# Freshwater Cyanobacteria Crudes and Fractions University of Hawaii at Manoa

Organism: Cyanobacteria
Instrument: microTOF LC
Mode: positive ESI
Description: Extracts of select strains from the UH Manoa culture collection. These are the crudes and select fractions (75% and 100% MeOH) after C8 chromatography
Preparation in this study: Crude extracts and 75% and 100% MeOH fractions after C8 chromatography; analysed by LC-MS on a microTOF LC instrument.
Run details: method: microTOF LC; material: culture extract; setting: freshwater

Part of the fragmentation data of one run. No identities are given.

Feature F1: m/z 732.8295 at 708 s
[
'732.830' '1000'
'731.075' '140'
'730.578' '267'
'729.805' '220'
'729.474' '340'
'729.297' '227'
'729.150' '247'
'728.995' '167'
'715.675' '153'
'714.635' '140'
'693.241' '193'
'692.436' '187'
'690.458' '200'
'663.557' '160'
'643.950' '320'
'631.540' '140'
'598.158' '220'
'595.511' '147'
'586.878' '160'
'543.498' '140'
'510.979' '207'
'496.330' '167'
'437.187' '133'
'427.269' '260'
'413.196' '147'
'341.236' '180'
'305.174' '147'
'297.198' '220'
]

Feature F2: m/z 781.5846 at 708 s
[
'781.582' '1000'
'779.921' '103'
'779.715' '132'
'779.478' '274'
'779.060' '97'
'778.782' '106'
'778.348' '145'
'778.185' '152'
'770.720' '148'
'765.102' '97'
'763.763' '116'
'762.636' '84'
'759.769' '119'
'755.558' '81'
'745.046' '148'
'716.346' '190'
'714.857' '139'
'687.413' '84'
'604.405' '84'
'604.113' '135'
'576.378' '97'
'533.322' '103'
'532.836' '106'
'508.345' '126'
'497.303' '165'
'341.295' '87'
'330.234' '148'
'313.256' '97'
]

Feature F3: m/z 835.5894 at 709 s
[
'835.587' '1000'
'834.059' '169'
'833.585' '164'
'832.937' '169'
'832.787' '307'
'832.550' '355'
'832.376' '378'
'832.180' '329'
'831.959' '173'
'831.334' '169'
'817.181' '160'
'814.414' '129'
'812.378' '138'
'811.942' '142'
'804.548' '142'
'803.770' '169'
'803.120' '196'
'794.346' '218'
'765.578' '173'
'744.698' '151'
'711.963' '151'
'702.199' '151'
'687.430' '169'
'670.042' '133'
'539.318' '289'
'537.023' '138'
'484.290' '160'
'213.163' '142'
]

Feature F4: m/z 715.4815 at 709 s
[
'715.490' '1000'
'713.630' '467'
'713.053' '207'
'712.847' '213'
'712.466' '313'
'711.946' '213'
'711.571' '193'
'704.465' '200'
'689.453' '127'
'681.243' '167'
'672.420' '127'
'671.644' '187'
'657.593' '180'
'656.547' '207'
'616.495' '187'
'615.488' '167'
'614.489' '167'
'585.520' '140'
'565.366' '187'
'515.340' '120'
'491.287' '153'
'445.054' '193'
'417.249' '120'
'401.310' '153'
'343.985' '167'
'285.125' '160'
'191.033' '147'
'151.139' '127'
]

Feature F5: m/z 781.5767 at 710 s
[
'781.580' '1000'
'779.747' '74'
'779.024' '89'
'778.679' '56'
'778.521' '124'
'778.170' '61'
'777.846' '89'
'777.678' '85'
'776.508' '89'
'768.491' '89'
'767.719' '87'
'765.126' '76'
'764.908' '104'
'764.714' '85'
'764.521' '54'
'761.240' '70'
'746.265' '67'
'739.610' '57'
'735.144' '74'
'723.970' '74'
'634.666' '70'
'518.340' '50'
'497.297' '65'
'483.267' '59'
'387.989' '69'
'325.225' '56'
'243.089' '61'
'239.235' '50'
]

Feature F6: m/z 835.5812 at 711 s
[
'835.590' '1000'
'833.274' '383'
'832.766' '568'
'832.537' '704'
'832.382' '926'
'832.161' '729'
'831.953' '444'
'831.812' '506'
'823.334' '432'
'822.036' '395'
'820.757' '506'
'820.319' '420'
'814.541' '432'
'811.342' '383'
'767.484' '358'
'736.061' '432'
'657.413' '481'
'656.923' '444'
'613.408' '457'
'598.143' '457'
'583.245' '556'
'581.224' '420'
'560.330' '383'
'532.674' '358'
'522.688' '531'
'488.310' '729'
'416.260' '358'
'289.007' '420'
]

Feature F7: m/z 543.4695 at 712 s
[
'543.468' '1000'
'541.547' '92'
'541.427' '101'
'541.286' '151'
'540.547' '92'
'517.469' '151'
'502.298' '64'
'500.272' '46'
'499.321' '138'
'497.822' '124'
'473.354' '96'
'461.187' '110'
'457.345' '83'
'445.095' '46'
'439.852' '101'
'418.330' '60'
'361.802' '87'
'333.031' '106'
'288.244' '55'
'150.130' '115'
]

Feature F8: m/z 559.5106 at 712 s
[
'559.511' '1000'
'557.467' '183'
'557.046' '31'
'556.514' '109'
'527.055' '25'
'513.345' '40'
'503.342' '62'
'501.384' '56'
'501.199' '28'
'499.431' '56'
'490.228' '47'
'473.341' '34'
'457.103' '59'
'454.246' '78'
'432.185' '40'
'415.272' '43'
'387.211' '75'
'291.152' '59'
'285.071' '71'
'281.274' '31'
]

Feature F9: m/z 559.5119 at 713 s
[
'559.510' '1000'
'557.430' '221'
'556.399' '20'
'554.311' '26'
'544.435' '68'
'537.349' '42'
'531.190' '34'
'519.269' '44'
'517.005' '52'
'515.311' '28'
'514.327' '38'
'510.259' '28'
'501.441' '28'
'499.417' '38'
'471.401' '28'
'471.235' '30'
'455.297' '38'
'428.258' '40'
'418.265' '26'
'359.151' '26'
'358.053' '22'
'345.227' '40'
'325.145' '22'
'320.164' '42'
'305.230' '42'
'303.217' '18'
'284.146' '60'
'258.133' '26'
]

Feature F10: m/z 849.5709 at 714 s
[
'847.638' '158'
'847.117' '132'
'846.932' '162'
'846.752' '167'
'846.067' '141'
'844.373' '184'
'833.222' '150'
'832.576' '162'
'832.339' '162'
'832.173' '137'
'821.086' '175'
'811.124' '128'
'807.479' '150'
'789.198' '141'
'788.948' '192'
'783.596' '184'
'782.583' '893'
'781.580' '1000'
'744.142' '188'
'708.887' '132'
'691.950' '137'
'671.462' '150'
'566.716' '141'
'525.326' '188'
'440.949' '167'
'376.993' '128'
'285.276' '137'
'192.790' '397'
]

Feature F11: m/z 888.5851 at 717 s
[
'888.591' '455'
'886.799' '130'
'886.650' '194'
'886.318' '138'
'885.738' '158'
'885.579' '285'
'884.821' '142'
'879.802' '150'
'876.345' '150'
'874.911' '170'
'873.460' '146'
'870.777' '162'
'851.873' '158'
'791.725' '138'
'783.597' '209'
'783.014' '138'
'782.588' '597'
'781.574' '1000'
'701.574' '130'
'648.415' '150'
'638.752' '150'
'569.862' '229'
'525.324' '186'
'498.300' '190'
'455.361' '138'
'426.769' '154'
'288.179' '217'
'276.166' '170'
]

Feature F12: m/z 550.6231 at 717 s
[
'550.619' '1000'
'548.622' '59'
'548.411' '139'
'547.311' '119'
'545.447' '59'
'502.313' '134'
'496.529' '94'
'490.313' '89'
'489.367' '54'
'483.000' '124'
'458.099' '94'
'446.279' '89'
'441.277' '69'
'432.384' '104'
'430.305' '119'
'416.013' '119'
'415.363' '74'
'375.213' '129'
'365.875' '134'
'363.222' '114'
'343.973' '84'
'336.121' '79'
'332.171' '79'
'305.185' '129'
'299.356' '114'
'226.219' '183'
'151.979' '158'
'150.130' '54'
]

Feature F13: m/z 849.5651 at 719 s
[
'847.843' '811'
'847.591' '698'
'847.456' '849'
'847.163' '717'
'846.399' '736'
'845.680' '453'
'841.800' '698'
'836.538' '641'
'833.756' '566'
'832.339' '811'
'816.762' '773'
'814.741' '547'
'805.579' '453'
'803.337' '1000'
'791.169' '622'
'783.550' '472'
'782.581' '755'
'781.595' '849'
'533.337' '736'
'463.957' '641'
'460.531' '943'
'297.847' '755'
'295.157' '434'
'249.270' '472'
'239.150' '585'
'219.057' '434'
'209.124' '585'
'198.982' '472'
]

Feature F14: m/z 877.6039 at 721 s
[
'877.607' '356'
'875.755' '208'
'875.470' '273'
'874.628' '194'
'874.332' '130'
'874.204' '185'
'861.987' '171'
'858.584' '148'
'851.501' '148'
'842.152' '171'
'769.853' '130'
'764.979' '171'
'726.459' '162'
'705.599' '185'
'675.167' '167'
'632.901' '162'
'583.251' '1000'
'577.373' '162'
'512.320' '130'
'479.295' '144'
'462.530' '227'
'431.337' '148'
'357.238' '134'
'356.246' '287'
'342.214' '125'
'270.983' '153'
'233.155' '185'
'217.108' '403'
]

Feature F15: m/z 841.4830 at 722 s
[
'841.486' '1000'
'839.507' '149'
'838.847' '130'
'838.489' '392'
'837.810' '81'
'837.487' '303'
'817.364' '108'
'814.851' '124'
'760.503' '235'
'759.513' '251'
'748.147' '84'
'704.508' '105'
'690.490' '143'
'658.983' '141'
'632.869' '111'
'622.545' '86'
'616.495' '78'
'615.498' '216'
'584.243' '141'
'583.624' '103'
'583.255' '78'
'550.102' '95'
'523.825' '100'
'471.539' '86'
'357.245' '78'
'344.243' '205'
'310.688' '92'
'159.007' '84'
]

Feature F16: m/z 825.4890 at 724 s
[
'825.490' '1000'
'821.526' '67'
'821.177' '105'
'818.348' '118'
'817.218' '97'
'806.809' '124'
'776.038' '113'
'743.532' '137'
'714.755' '67'
'693.745' '65'
'690.240' '75'
'689.219' '75'
'680.523' '97'
'678.750' '67'
'674.480' '89'
'658.084' '97'
'633.510' '67'
'608.901' '65'
'575.323' '70'
'556.880' '83'
'554.386' '108'
'420.890' '65'
'361.232' '78'
'345.239' '102'
'344.262' '180'
'278.065' '99'
'226.948' '75'
'215.973' '73'
]

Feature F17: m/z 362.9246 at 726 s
[
'361.190' '1000'
'360.293' '760'
'326.917' '680'
'321.877' '1000'
'268.294' '520'
'226.948' '720'
'226.871' '280'
'221.137' '640'
'173.088' '760'
'168.110' '640'
]

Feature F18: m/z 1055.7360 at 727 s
[
'1055.731' '683'
'989.272' '138'
'963.458' '132'
'961.441' '159'
'935.118' '190'
'895.527' '138'
'884.990' '148'
'871.759' '127'
'818.512' '291'
'815.473' '169'
'798.970' '138'
'743.290' '127'
'629.474' '148'
'620.089' '127'
'606.497' '138'
'593.514' '175'
'592.504' '958'
'591.492' '1000'
'487.237' '502'
'469.203' '175'
'445.364' '132'
'420.275' '153'
'371.243' '127'
'353.267' '212'
'262.928' '148'
'259.087' '127'
'251.216' '127'
'230.989' '376'
]

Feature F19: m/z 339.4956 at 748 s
[
'323.905' '252'
'316.909' '281'
'314.936' '266'
'312.922' '252'
'307.908' '252'
'306.891' '237'
'301.931' '324'
'300.966' '576'
'297.917' '281'
'297.033' '223'
'296.914' '1000'
'295.918' '489'
'294.921' '669'
'290.913' '245'
'279.862' '252'
'278.910' '554'
'277.904' '719'
'276.909' '748'
'275.986' '237'
'272.949' '230'
'263.869' '252'
'260.899' '554'
'259.898' '576'
'258.906' '439'
'255.101' '230'
'252.861' '252'
'240.955' '353'
'220.910' '216'
]

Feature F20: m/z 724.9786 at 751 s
[
'713.963' '95'
'712.940' '177'
'711.950' '95'
'703.957' '339'
'701.961' '1000'
'694.501' '95'
'662.720' '127'
'660.703' '92'
'645.407' '92'
'633.302' '113'
'622.034' '102'
'608.728' '120'
'603.009' '95'
'602.391' '148'
'592.730' '95'
'589.723' '120'
'582.016' '254'
'580.272' '88'
'571.750' '99'
'561.448' '88'
'553.681' '95'
'549.220' '88'
'537.895' '106'
'530.778' '106'
'498.776' '141'
'494.840' '95'
'413.754' '156'
'359.853' '117'
]

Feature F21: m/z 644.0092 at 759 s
[
'644.006' '1000'
'602.016' '89'
'586.785' '96'
'574.742' '64'
'573.047' '86'
'571.080' '59'
'568.052' '96'
'561.750' '62'
'558.702' '79'
'556.850' '62'
'548.503' '101'
'536.758' '59'
'528.754' '91'
'521.130' '79'
'517.469' '94'
'515.267' '86'
'491.358' '64'
'473.271' '84'
'467.865' '81'
'458.768' '74'
'454.083' '72'
'448.814' '86'
'446.468' '91'
'432.835' '104'
'414.454' '84'
'323.068' '69'
'314.860' '72'
'313.210' '72'
]

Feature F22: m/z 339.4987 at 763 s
[
'314.931' '335'
'312.930' '217'
'310.891' '197'
'300.963' '349'
'296.915' '842'
'295.922' '322'
'294.921' '1000'
'292.985' '388'
'285.911' '197'
'281.959' '204'
'280.846' '250'
'279.907' '250'
'278.897' '257'
'277.899' '401'
'276.927' '263'
'274.973' '533'
'259.948' '375'
'258.945' '605'
'256.965' '342'
'250.842' '322'
'240.989' '395'
'234.952' '441'
'234.129' '263'
'232.970' '230'
'223.981' '217'
'212.902' '197'
'198.983' '322'
'180.093' '191'
]

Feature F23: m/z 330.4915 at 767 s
[
'328.903' '248'
'321.900' '279'
'312.927' '147'
'306.914' '178'
'299.918' '209'
'295.727' '124'
'290.891' '558'
'286.105' '163'
'284.942' '202'
'278.161' '194'
'272.892' '155'
'269.920' '225'
'264.903' '295'
'263.902' '1000'
'260.083' '194'
'255.885' '209'
'245.887' '147'
'241.848' '132'
'229.878' '163'
'228.902' '271'
'227.092' '202'
'214.953' '171'
'212.913' '194'
'211.853' '171'
'208.986' '147'
'194.102' '171'
'168.929' '395'
'134.894' '178'
]

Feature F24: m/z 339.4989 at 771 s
[
'314.930' '239'
'313.925' '226'
'300.976' '284'
'296.922' '594'
'295.910' '413'
'294.919' '1000'
'292.979' '200'
'279.897' '239'
'278.908' '871'
'277.913' '187'
'276.909' '374'
'260.894' '264'
'259.908' '232'
'258.934' '452'
'256.972' '368'
'255.936' '181'
'251.853' '316'
'244.891' '194'
'242.851' '277'
'241.938' '232'
'240.996' '323'
'236.878' '194'
'235.849' '232'
'215.880' '194'
'214.953' '194'
'202.051' '335'
'198.942' '213'
'186.079' '258'
]

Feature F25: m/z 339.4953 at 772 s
[
'331.222' '199'
'317.944' '183'
'316.876' '149'
'314.934' '145'
'313.924' '261'
'312.934' '178'
'311.914' '125'
'297.990' '183'
'296.916' '303'
'295.916' '498'
'294.919' '1000'
'292.982' '125'
'289.176' '125'
'286.893' '154'
'282.948' '133'
'281.905' '149'
'280.868' '145'
'278.901' '162'
'274.970' '212'
'267.923' '154'
'259.957' '336'
'258.922' '324'
'256.967' '257'
'254.917' '199'
'236.927' '133'
'235.849' '129'
'201.055' '129'
'198.989' '195'
]

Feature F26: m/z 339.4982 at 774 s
[
'337.103' '162'
'315.931' '132'
'313.928' '254'
'312.932' '152'
'311.003' '137'
'301.964' '157'
'300.963' '315'
'298.930' '167'
'296.901' '203'
'295.916' '365'
'294.925' '625'
'293.001' '178'
'290.913' '167'
'288.896' '173'
'278.909' '584'
'278.182' '173'
'276.911' '1000'
'275.945' '147'
'274.976' '294'
'270.884' '162'
'262.918' '188'
'261.926' '147'
'260.905' '411'
'258.937' '188'
'256.975' '218'
'241.890' '142'
'234.949' '234'
'198.987' '132'
]

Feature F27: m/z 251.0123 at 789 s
[
'251.013' '1000'
'244.762' '49'
'240.057' '147'
'237.987' '860'
'236.992' '329'
'235.989' '930'
'234.957' '336'
'217.926' '217'
'216.931' '259'
'216.058' '161'
'215.035' '315'
'206.881' '84'
'202.014' '140'
'186.930' '196'
'185.940' '133'
'180.855' '161'
'175.014' '70'
]

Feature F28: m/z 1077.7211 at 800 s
[
'1077.721' '1000'
'1074.896' '99'
'1043.591' '106'
'1034.119' '92'
'971.548' '81'
'941.073' '106'
'918.622' '99'
'850.627' '88'
'849.828' '81'
'823.480' '92'
'821.464' '132'
'819.461' '88'
'805.597' '99'
'777.086' '84'
'752.897' '125'
'750.992' '110'
'697.898' '95'
'682.025' '92'
'645.002' '84'
'616.016' '81'
'611.515' '84'
'531.116' '176'
'522.222' '103'
'455.361' '117'
'442.999' '88'
'429.169' '81'
'385.231' '88'
'286.030' '92'
]

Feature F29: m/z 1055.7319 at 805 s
[
'1055.741' '281'
'958.739' '55'
'871.709' '42'
'818.495' '79'
'817.517' '100'
'730.192' '55'
'639.896' '40'
'593.501' '99'
'592.501' '250'
'591.494' '1000'
'488.258' '47'
'487.230' '218'
'469.216' '118'
'440.976' '50'
'407.283' '44'
'371.259' '110'
'353.265' '172'
'313.272' '46'
'250.025' '47'
'247.141' '40'
'232.002' '44'
'230.992' '195'
]

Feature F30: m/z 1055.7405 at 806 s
[
'1055.747' '420'
'1048.683' '42'
'817.516' '74'
'765.490' '45'
'694.367' '41'
'624.398' '42'
'594.523' '41'
'593.490' '142'
'592.493' '609'
'591.493' '1000'
'488.237' '99'
'487.238' '158'
'470.207' '52'
'465.249' '68'
'463.294' '41'
'431.708' '61'
'230.994' '180'
]

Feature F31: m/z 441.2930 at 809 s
[
'439.251' '886'
'439.064' '286'
'438.309' '628'
'422.251' '514'
'407.257' '571'
'400.174' '543'
'398.315' '543'
'378.331' '686'
'371.149' '371'
'360.155' '200'
'357.170' '1000'
'333.869' '514'
'323.125' '800'
'322.827' '714'
'317.115' '543'
'302.108' '486'
'300.924' '657'
'276.166' '628'
]

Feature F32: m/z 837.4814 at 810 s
[
'837.477' '1000'
'833.204' '75'
'817.819' '115'
'804.313' '64'
'803.734' '97'
'803.319' '106'
'803.138' '71'
'802.741' '64'
'750.311' '64'
'740.489' '124'
'690.485' '60'
'665.447' '60'
'662.933' '62'
'621.646' '66'
'611.389' '68'
'598.127' '108'
'584.237' '97'
'583.254' '373'
'581.237' '93'
'523.971' '66'
'468.292' '91'
'435.225' '73'
'415.038' '60'
'375.238' '79'
'366.668' '82'
'341.295' '66'
'313.278' '75'
'291.065' '64'
]

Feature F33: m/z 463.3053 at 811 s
[
'463.302' '1000'
'461.680' '75'
'461.290' '230'
'461.133' '62'
'460.317' '174'
'459.314' '99'
'453.282' '180'
'445.323' '112'
'427.296' '99'
'416.364' '106'
'402.307' '75'
'399.180' '130'
'353.233' '168'
'339.225' '81'
'337.162' '130'
'321.969' '137'
'320.860' '236'
'278.916' '155'
'273.260' '168'
'262.102' '174'
'251.075' '161'
'248.878' '118'
'239.130' '130'
]

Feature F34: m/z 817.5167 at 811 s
[
'817.519' '314'
'815.961' '174'
'815.507' '384'
'814.749' '256'
'751.883' '186'
'727.534' '326'
'697.949' '192'
'679.680' '174'
'663.935' '209'
'652.128' '163'
'632.495' '169'
'622.509' '285'
'613.393' '221'
'591.499' '1000'
'590.488' '343'
'589.476' '808'
'579.267' '320'
'561.266' '169'
'520.693' '186'
'479.979' '198'
'431.351' '203'
'426.269' '233'
'377.912' '238'
'360.131' '221'
'353.258' '320'
'333.194' '163'
'322.152' '308'
'180.068' '169'
]
